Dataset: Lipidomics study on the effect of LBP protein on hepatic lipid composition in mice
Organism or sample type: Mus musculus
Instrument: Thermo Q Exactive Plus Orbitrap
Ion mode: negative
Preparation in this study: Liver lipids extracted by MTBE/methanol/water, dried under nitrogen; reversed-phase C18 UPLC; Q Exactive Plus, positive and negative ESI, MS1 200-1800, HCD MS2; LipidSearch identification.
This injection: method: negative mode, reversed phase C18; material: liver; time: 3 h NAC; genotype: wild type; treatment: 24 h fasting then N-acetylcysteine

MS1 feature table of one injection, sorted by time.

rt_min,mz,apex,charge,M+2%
5.01,967.5723,8.0e4,1,54
5.03,839.4875,4.0e5,1,17
5.03,1091.5778,1.5e5,1,35
5.05,494.3616,3.5e5,1,4
5.08,579.3610,1.1e6,1,36
5.08,369.1738,1.0e6,1,4
5.08,606.3808,5.5e5,1,10
5.08,657.3773,5.5e5,1,10
5.08,543.3838,4.2e5,1,-
5.08,414.1715,3.5e5,1,-
5.08,277.1226,1.5e5,1,-
5.08,398.1765,1.1e5,1,-
5.08,701.3728,1.1e5,1,-
5.08,671.2966,9.0e4,1,-
5.08,638.4224,6.3e4,-,-
5.08,629.4027,5.9e4,-,-
5.10,456.3483,6.1e4,-,-
5.13,818.5565,6.0e4,1,-
5.15,459.3269,3.6e5,1,7
5.15,632.3954,1.4e5,1,-
5.15,556.3804,1.3e5,1,12
5.17,729.3829,5.2e5,1,18
5.17,715.3671,4.7e5,1,16
5.17,615.4058,3.3e5,1,11
5.17,601.3900,3.2e5,1,8
5.17,591.3612,2.5e5,1,34
5.17,605.3769,2.3e5,-,-
5.17,683.3930,1.6e5,1,-
5.17,667.4392,1.6e5,1,-
5.17,669.3773,1.5e5,1,-
5.17,555.3837,1.1e5,-,-
5.17,569.4000,8.7e4,1,-
5.17,553.4592,6.6e4,1,-
5.19,796.5139,7.1e4,-,-
5.22,618.3799,2.1e5,1,18
5.24,741.3828,5.1e5,1,18
5.24,627.4056,3.5e5,1,-
5.24,395.1894,2.9e5,1,-
5.24,617.3769,2.5e5,-,-
5.24,507.3512,2.3e5,-,-
5.24,695.3927,1.7e5,1,-
5.24,440.1872,1.4e5,1,-
5.24,644.3957,1.3e5,1,-
5.24,581.3998,1.1e5,1,-
5.31,490.3573,8.6e4,-,-
5.34,780.5463,8.3e4,1,-
5.36,815.4877,5.1e5,1,13
5.36,396.3482,3.3e5,1,4
5.46,755.3982,9.8e4,1,19
5.46,641.4212,7.8e4,-,-
5.50,882.5509,2.8e5,1,-
5.50,1124.3765,9.4e4,-,-
5.50,504.2185,7.4e4,-,-
5.50,827.4872,7.3e4,1,-
5.50,1126.3747,7.2e4,1,51
5.50,721.4095,6.1e4,-,-
5.52,479.2241,2.4e5,1,51
5.52,767.3978,1.7e5,1,21
5.52,459.2210,1.6e5,1,-
5.52,588.1709,1.3e5,1,-
5.52,653.4212,1.0e5,1,-
5.52,588.4309,8.8e4,1,-
5.55,489.2530,9.9e5,1,13
5.55,459.3269,3.2e5,-,-
5.55,624.4254,3.2e5,1,-
5.55,750.5349,2.0e5,1,-
5.55,1137.4525,8.5e4,1,-
5.55,427.3218,7.4e4,-,-
5.55,359.1532,7.1e4,-,-
5.55,643.3926,7.0e4,-,-
5.57,1001.4788,4.4e5,1,19
5.57,216.3758,3.5e5,2,-
5.57,1069.4661,2.1e5,1,18
5.57,216.6265,1.9e5,-,-
5.57,216.3824,1.4e5,2,-
5.57,835.5551,1.3e5,-,-
5.57,965.4262,1.3e5,1,-
5.57,964.4223,1.1e5,-,-
5.57,1732.0113,9.3e4,1,78
5.57,441.3377,8.2e4,-,-
5.57,216.6332,8.2e4,-,-
5.57,950.4772,7.8e4,1,-
5.57,427.2156,7.5e4,-,-
5.59,603.4059,1.1e5,1,-
5.59,995.4624,1.1e5,1,-
5.59,650.4395,1.1e5,-,-
5.59,1063.4497,1.0e5,1,-
5.59,923.4620,9.6e4,1,49
5.59,1131.4365,8.3e4,1,-
5.59,671.3924,7.8e4,-,-
5.59,1205.4392,6.8e4,1,-
5.62,505.3324,5.2e5,1,-
5.62,818.5560,2.5e5,1,-
5.62,717.3826,1.9e5,1,19
5.62,460.3305,1.2e5,-,-
5.62,987.6219,1.1e5,1,-
5.62,781.4201,7.7e4,1,-
5.62,593.3774,7.3e4,-,-
5.64,590.4468,4.1e5,1,8
5.64,629.4214,1.9e5,1,15
5.64,620.3962,9.0e4,1,-
5.64,646.4113,8.9e4,-,-
5.64,985.6046,6.6e4,1,-
5.66,743.3981,3.1e5,1,28
5.66,834.5514,2.9e5,-,-
5.66,697.4083,1.3e5,1,-
5.66,619.3926,1.2e5,-,-
5.66,1122.3772,7.2e4,-,-
5.66,817.5435,7.1e4,-,-
5.66,301.2177,6.4e4,-,-
5.69,860.5657,1.5e5,1,-
5.69,765.4260,9.1e4,-,-
5.69,884.5626,8.1e4,1,-
5.76,381.1739,1.1e6,1,-
5.76,355.1581,6.3e5,1,-
5.76,379.1582,6.0e5,1,-
5.76,436.2524,2.8e5,-,-
5.76,403.1581,2.3e5,-,-
5.76,668.4394,2.0e5,1,-
5.76,427.1583,1.8e5,1,-
5.76,842.5544,1.4e5,-,-
5.76,593.4065,1.1e5,-,-
5.76,397.1688,5.8e4,-,-
5.78,293.1758,1.1e6,-,-
5.78,651.4492,5.1e5,-,-
5.78,858.5507,1.9e5,1,-
5.78,236.1051,1.8e5,-,-
5.78,682.4182,1.7e5,-,-
5.78,221.1543,1.0e5,-,-
5.80,641.4203,3.7e5,1,42
5.80,818.5560,3.3e5,1,-
5.80,655.3992,3.2e5,1,-
5.80,593.3773,1.1e5,-,-
5.80,536.3889,8.5e4,-,-
5.80,743.4550,8.0e4,-,-
5.80,311.2016,7.5e4,-,-
5.80,215.0321,6.9e4,-,-
5.80,741.3807,6.8e4,-,-
5.83,791.4874,1.0e6,1,16
5.83,399.1843,5.0e5,1,-
5.83,665.4277,4.6e5,-,-
5.83,977.4783,2.8e5,1,-
5.83,440.8890,1.3e5,-,-
5.83,603.4060,1.1e5,-,-
5.83,776.4875,1.0e5,1,-
5.83,853.5033,9.1e4,-,-
5.83,639.4043,8.6e4,-,-
5.83,458.8617,8.4e4,-,-
5.83,648.4475,7.8e4,-,-
5.83,1039.4481,7.0e4,-,-
5.83,1107.4360,5.9e4,-,-
5.85,794.4982,1.1e6,1,-
5.85,909.4906,8.2e5,1,21
5.85,381.1950,7.4e5,-,-
5.85,208.0645,7.4e5,1,-
5.85,210.3757,6.3e5,2,-
5.85,778.5037,4.7e5,1,18
5.85,465.3044,3.8e5,1,-
5.85,458.1451,3.7e5,-,-
5.85,917.5406,3.7e5,1,25
5.85,248.9610,3.6e5,-,-
5.85,455.1457,3.4e5,1,68
5.85,210.6265,3.3e5,-,-
5.85,479.3564,3.0e5,1,-
5.85,325.1840,3.0e5,-,-
5.85,242.9432,3.0e5,-,-
5.85,210.3821,2.8e5,-,-
5.85,652.4524,2.7e5,1,-
5.85,311.1685,2.5e5,-,-
5.85,412.1923,2.4e5,1,-
5.85,339.1997,2.2e5,-,-
5.85,524.2785,2.1e5,-,-
5.85,294.1789,2.0e5,-,-
5.85,235.9258,1.9e5,-,-
5.85,1045.4663,1.8e5,1,-
5.85,375.2723,1.8e5,-,-
5.85,673.3913,1.7e5,1,-
5.85,210.6328,1.3e5,-,-
5.85,500.2785,1.2e5,-,-
5.85,279.0387,1.2e5,-,-
5.85,576.8645,1.1e5,-,-
5.85,746.4978,1.1e5,-,-
5.85,786.5072,1.1e5,-,-
5.85,815.4874,1.0e5,-,-
5.85,1113.4525,1.0e5,1,-
5.85,923.5068,9.3e4,-,-
5.85,386.2368,8.9e4,-,-
5.85,495.2210,8.8e4,-,-
5.85,291.0410,8.7e4,-,-
5.85,351.2514,8.3e4,-,-
5.85,468.2031,8.2e4,-,-
5.85,337.2053,7.8e4,-,-
5.85,971.4610,7.5e4,-,-
5.85,940.4226,7.2e4,-,-
5.85,627.4063,7.1e4,-,-
5.85,393.8939,6.8e4,-,-
5.85,692.6208,6.5e4,-,-
5.85,421.2266,6.5e4,-,-
5.85,733.4864,6.5e4,-,-
5.85,443.1489,6.5e4,-,-
